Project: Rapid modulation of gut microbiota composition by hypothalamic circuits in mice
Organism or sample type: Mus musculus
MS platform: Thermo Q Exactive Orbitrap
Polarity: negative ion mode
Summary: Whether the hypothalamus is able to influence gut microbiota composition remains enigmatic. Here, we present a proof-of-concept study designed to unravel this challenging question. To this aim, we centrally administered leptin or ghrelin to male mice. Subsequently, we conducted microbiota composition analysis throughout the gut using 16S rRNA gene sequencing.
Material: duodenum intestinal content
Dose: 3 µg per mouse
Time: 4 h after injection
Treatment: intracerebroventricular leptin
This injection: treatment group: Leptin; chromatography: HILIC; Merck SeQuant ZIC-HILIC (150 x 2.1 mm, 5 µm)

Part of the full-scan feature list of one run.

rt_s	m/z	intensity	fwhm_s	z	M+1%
1912	152.0112	1.8e4	20	-	-
1915	182.9979	3.2e5	91	-	-
1915	228.9792	8.8e4	39	-	-
1915	112.9920	7.4e4	29	-	-
1915	188.0108	4.5e4	194	-	-
1915	156.0676	3.1e4	107	-	-
1915	280.8541	2.5e4	29	-	-
1915	184.9852	2.2e4	29	-	-
1919	91.0281	1.4e5	52	-	-
1919	137.9062	2.0e4	29	-	-
1922	140.0114	7.8e4	49	-	-
1922	137.0004	5.8e4	32	-	-
1922	192.0676	3.3e4	52	-	-
1922	400.2790	2.6e4	29	-	-
1922	403.3071	2.3e4	32	-	-
1922	151.0524	1.7e4	55	-	-
1925	132.9931	7.5e5	36	-	-
1925	83.0255	4.2e5	26	-	-
1925	125.9301	3.7e5	213	-	-
1925	183.0052	1.4e5	42	-	-
1925	169.0153	3.5e4	65	-	-
1925	191.1084	3.5e4	26	-	-
1925	115.0413	2.8e4	126	-	-
1925	180.0064	1.9e4	23	-	-
1925	247.9887	1.8e4	26	-	-
1925	164.0001	1.6e4	39	-	-
1928	132.8718	2.8e4	42	-	-
1928	180.0344	2.6e4	55	-	-
1928	213.9383	2.2e4	39	-	-
1928	229.9376	2.1e4	23	-	-
1928	148.0451	2.0e4	32	-	-
1928	98.0257	1.7e4	29	-	-
1932	159.8463	2.5e4	45	-	-
1932	382.1311	2.2e4	32	-	-
1932	201.1250	2.2e4	19	-	-
1935	183.0011	1.2e5	23	-	-
1935	140.9873	7.3e4	29	-	-
1935	149.9892	4.7e4	91	-	-
1935	193.0365	3.7e4	32	-	-
1935	182.9686	3.1e4	32	-	-
1935	124.0086	2.6e4	45	-	-
1935	183.0187	2.2e4	23	-	-
1935	297.9850	1.9e4	58	-	-
1938	177.9138	2.5e4	42	-	-
1938	170.0473	2.4e4	23	-	-
1938	307.8735	2.3e4	13	-	-
1938	146.0122	1.8e4	32	-	-
1941	137.9064	1.8e4	19	-	-
1945	146.9733	6.7e4	26	-	-
1945	183.0580	6.2e4	32	-	-
1945	98.9077	3.3e4	58	-	-
1945	122.9771	2.7e4	81	-	-
1945	133.9966	2.4e4	42	-	-
1945	132.0679	2.0e4	45	-	-
1945	163.0413	1.6e4	29	-	-
1948	137.0004	7.4e4	29	-	-
1948	86.9973	2.1e4	32	-	-
1948	154.9198	1.6e4	23	-	-
1951	144.0314	2.7e4	49	-	-
1954	337.2057	2.3e4	32	-	-
1958	90.9811	1.4e5	16	-	-
1958	183.0051	1.3e5	36	-	-
1958	179.0574	2.7e4	16	-	-
1958	204.0421	1.8e4	16	-	-
1961	159.9732	2.5e4	19	-	-
1961	123.9357	2.0e4	26	-	-
1961	183.0136	1.6e4	16	-	-
1964	112.9919	6.6e4	16	-	-
1964	154.9297	2.2e4	45	-	-
1967	82.9724	4.4e5	36	-	-
